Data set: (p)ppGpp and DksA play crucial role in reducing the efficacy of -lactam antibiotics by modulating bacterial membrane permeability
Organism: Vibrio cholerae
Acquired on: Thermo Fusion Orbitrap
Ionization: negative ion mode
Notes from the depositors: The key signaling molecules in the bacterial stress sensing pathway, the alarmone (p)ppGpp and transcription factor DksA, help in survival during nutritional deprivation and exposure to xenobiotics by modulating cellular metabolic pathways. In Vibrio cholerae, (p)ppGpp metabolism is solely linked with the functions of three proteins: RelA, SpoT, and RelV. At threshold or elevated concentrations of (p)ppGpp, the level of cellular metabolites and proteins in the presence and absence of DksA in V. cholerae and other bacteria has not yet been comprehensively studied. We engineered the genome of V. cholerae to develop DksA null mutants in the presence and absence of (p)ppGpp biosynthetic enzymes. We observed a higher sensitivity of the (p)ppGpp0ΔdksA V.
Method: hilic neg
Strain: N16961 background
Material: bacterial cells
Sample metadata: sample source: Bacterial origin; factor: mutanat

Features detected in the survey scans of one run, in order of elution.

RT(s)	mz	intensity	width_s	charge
603	135.0310	5.2e3	58	-
605	646.7934	6.3e3	50	-
605	129.0192	6.0e3	18	-
607	128.0352	1.6e4	728	-
607	450.8387	1.5e4	284	-
607	270.9161	1.3e4	486	-
607	346.8460	7.7e3	193	-
609	157.9941	5.6e4	365	-
610	89.0242	5.5e4	58	-
610	236.8613	1.1e4	223	-
610	166.0509	7.5e3	74	-
610	125.8998	5.5e3	69	-
610	514.8184	5.4e3	133	-
614	376.9063	2.4e4	694	-
614	416.8414	7.3e3	105	-
614	588.8087	6.3e3	73	-
614	177.0920	5.5e3	206	-
616	490.9148	9.4e3	313	-
619	106.0409	1.6e4	220	-
619	468.8680	6.2e3	23	-
623	157.0513	5.1e3	25	-
623	155.0712	5.0e3	140	-
625	112.0402	5.8e3	104	-
628	133.0141	4.1e4	154	-
633	670.8378	6.4e3	267	-
635	118.9694	2.6e4	114	-
637	151.0610	8.8e3	96	-
637	116.9594	8.6e3	183	-
639	161.9445	5.0e3	124	-
639	141.0555	5.0e3	113	-
639	162.9398	4.9e3	64	-
642	89.0242	5.1e4	11	-
644	404.8123	5.9e3	167	-
646	339.2002	5.9e3	78	-
648	372.8127	6.3e3	149	-
649	326.1879	5.8e3	207	-
653	101.0242	4.1e4	126	-
655	468.8679	6.6e3	32	-
655	322.8015	5.0e3	87	-
657	157.0514	5.3e3	64	-
658	352.8678	5.3e3	447	-
660	108.9018	4.6e4	80	-
660	136.9910	5.1e3	53	-
662	158.9700	3.2e4	204	-
662	272.9135	5.4e3	266	-
664	135.0310	5.4e3	39	-
665	550.8138	7.4e3	115	-
665	375.2486	5.5e3	236	-
667	127.0011	4.5e4	32	-
667	96.9599	5.5e3	115	-
669	136.9225	5.6e3	126	-
672	115.0399	3.2e4	16	-
672	107.0249	5.4e3	167	-
674	89.0242	5.6e4	44	-
674	98.9667	5.3e4	25	-
676	151.0399	6.8e3	99	-
676	470.7900	5.4e3	30	-
676	120.0565	5.1e3	16	-
678	306.8353	5.6e3	98	-
680	540.7456	6.2e3	318	-
680	534.8391	5.4e3	64	-
683	145.0505	8.3e3	48	-
685	269.2124	2.2e4	731	-
685	392.9378	1.4e4	657	-
685	572.8605	1.0e4	209	-
685	227.9829	5.0e3	82	-
687	490.7741	6.6e3	306	-
688	254.2208	1.5e4	449	-
688	93.0092	7.7e3	225	-
688	588.7513	6.6e3	264	-
688	140.0352	5.1e3	48	-
688	130.9571	5.0e3	20	-
688	125.8999	4.9e3	14	-
688	514.8185	4.9e3	62	-
690	254.8907	6.0e3	140	-
690	484.8421	5.2e3	44	-
692	134.0471	3.9e4	98	-
694	330.8798	7.8e3	184	-
694	213.1497	7.5e3	103	-
694	194.9557	5.0e3	64	-
694	339.2001	5.0e3	18	-
696	89.0242	5.3e4	9	-
696	98.9667	5.2e4	14	-
696	129.0556	3.8e4	389	-
696	123.9019	1.1e4	282	-
696	113.0606	5.0e3	160	-
697	334.8384	9.0e3	106	-
703	404.7471	4.9e3	18	-
704	296.9013	1.2e4	607	-
704	606.7774	6.0e3	67	-
704	566.7701	5.1e3	71	-
706	127.0011	4.7e4	7	-
706	185.1183	1.3e4	744	-
706	122.0358	7.2e3	233	-
706	151.0512	5.8e3	43	-
706	82.0296	5.6e3	169	-
706	210.9316	5.0e3	99	-
708	86.0245	7.5e3	23	-
708	136.0515	7.0e3	259	-
710	524.7716	7.3e3	202	-
712	474.8834	1.4e4	438	-
712	466.8703	9.6e3	414	-
713	432.8728	8.1e3	337	-
715	127.0011	4.3e4	9	-
717	98.9667	4.9e4	21	-
717	252.8926	2.2e4	387	-
717	460.7973	5.3e3	75	-
717	93.0344	4.9e3	32	-
719	606.7771	5.2e3	25	-
720	87.0198	5.6e3	94	-
720	259.0226	5.5e3	39	-
722	648.7908	5.1e3	270	-
724	622.7500	5.6e3	28	-
728	157.0515	5.8e3	35	-
729	98.9667	4.9e4	34	-
729	135.0309	5.6e3	53	-
731	110.8988	3.6e4	340	-
731	458.7998	5.7e3	62	-
731	392.7972	5.1e3	91	-
733	280.8876	6.6e3	147	-
733	143.9784	5.6e3	247	-
735	117.0555	1.1e4	129	-
736	127.0011	4.3e4	28	-
736	648.7726	5.5e3	14	-
738	135.0310	5.2e3	51	-
740	173.0818	6.0e3	34	-
740	153.0304	5.7e3	117	-
742	468.7923	5.7e3	44	-
743	312.9269	5.3e3	136	-
745	90.9356	7.2e3	57	-
751	127.0011	4.6e4	9	-
751	83.0249	3.1e4	276	-
751	112.0232	6.4e3	134	-
751	400.7579	5.2e3	30	-
752	155.0712	6.2e3	39	-
752	436.8705	5.5e3	9	-
756	270.2158	6.0e3	78	-
756	225.1861	5.1e3	52	-
756	352.2132	5.0e3	69	-
758	180.8399	7.7e3	30	-
758	129.0192	5.1e3	143	-
759	174.9924	3.3e4	259	-
759	214.9495	5.6e3	44	-
759	96.9599	5.2e3	116	-
761	604.7828	5.4e3	108	-
763	134.0471	4.1e4	28	-
770	118.9694	2.4e4	290	-
774	101.0242	4.3e4	135	-
775	325.1845	3.9e4	9	-
775	158.9700	3.2e4	45	-
775	297.1532	3.0e4	16	-
775	339.2001	7.2e3	9	-
775	272.8381	6.1e3	282	-
775	94.0296	5.1e3	105	-
775	378.8647	5.0e3	165	-
777	330.8982	5.3e3	55	-
784	132.0202	6.1e3	43	-
786	109.0406	2.0e4	428	-
786	171.0661	6.5e3	46	-
788	230.9235	6.8e3	19	-
790	177.0920	5.5e3	62	-
791	408.7711	6.4e3	89	-
791	406.9495	5.6e3	118	-
793	144.0664	5.9e3	203	-
795	180.8400	7.5e3	109	-
795	99.0198	6.2e3	69	-
797	134.0471	4.0e4	88	-
797	157.0869	3.5e4	442	-
797	83.0249	3.3e4	71	-
797	127.0763	6.0e3	526	-
802	134.9432	4.4e4	387	-
804	98.9667	5.0e4	16	-
806	372.8126	4.9e3	129	-
808	202.9604	5.8e3	133	-
809	159.9922	7.3e3	640	-
809	139.0511	5.5e3	90	-
813	98.9667	5.0e4	12	-
815	622.7496	5.2e3	116	-
815	352.9971	5.1e3	99	-
816	135.0310	4.9e3	56	-
818	494.9576	5.7e3	129	-
818	164.0208	5.0e3	54	-
820	101.0242	4.6e4	34	-
827	132.9818	1.1e4	317	-
829	157.9941	5.0e4	28	-
829	476.8815	5.3e3	41	-
830	412.9574	8.3e3	106	-
832	370.8908	8.0e3	28	-
832	492.8555	6.0e3	115	-
832	378.9045	5.9e3	232	-
832	265.1481	5.1e3	102	-
834	158.9700	3.0e4	81	-
837	136.0402	6.7e3	15	-
839	143.9784	5.9e3	116	-
841	221.0667	5.8e3	54	-
842	135.0310	5.9e3	11	-
842	648.7908	5.1e3	70	-
842	444.8232	4.9e3	102	-
846	290.9358	5.2e3	236	-
848	328.9007	9.4e3	58	-
